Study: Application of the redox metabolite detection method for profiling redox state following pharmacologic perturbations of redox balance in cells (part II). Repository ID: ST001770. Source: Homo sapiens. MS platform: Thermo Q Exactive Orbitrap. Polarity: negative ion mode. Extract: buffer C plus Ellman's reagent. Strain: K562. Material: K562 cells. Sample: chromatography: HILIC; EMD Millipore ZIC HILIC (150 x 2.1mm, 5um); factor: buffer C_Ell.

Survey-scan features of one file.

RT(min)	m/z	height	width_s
2.26	548.148	1.2e5	9
2.26	263.576	5.9e4	9
2.27	236.093	8.8e5	7
2.27	452.096	4.0e5	13
2.27	236.003	2.9e5	10
2.27	203.558	2.0e5	9
2.27	167.048	1.6e5	11
2.27	279.993	1.1e5	10
2.27	379.246	9.9e4	13
2.27	503.982	9.1e4	9
2.27	309.102	8.1e4	6
2.27	241.145	8.0e4	12
2.27	169.087	7.8e4	24
2.27	545.974	7.6e4	11
2.27	240.584	7.1e4	4
2.27	515.981	6.6e4	4
2.27	149.061	6.4e4	17
2.27	415.068	6.3e4	6
2.27	261.124	6.3e4	4
2.27	351.979	6.3e4	6
2.27	283.256	5.9e4	9
2.29	261.135	9.0e4	6
2.31	239.056	1.5e5	12
2.31	990.506	1.4e5	11
2.31	168.082	1.3e5	84
2.31	138.056	9.9e4	13
2.31	75.009	9.4e4	15
2.31	834.590	8.6e4	28
2.31	779.569	7.5e4	9
2.31	239.968	7.4e4	8
2.31	853.522	6.7e4	13
2.35	141.983	9.9e5	13
2.35	129.051	3.8e5	13
2.35	129.052	3.4e5	11
2.35	143.980	2.8e5	13
2.35	192.013	2.2e5	13
2.35	126.996	2.0e5	13
2.35	112.052	1.8e5	86
2.35	162.039	1.6e5	13
2.35	129.062	1.4e5	13
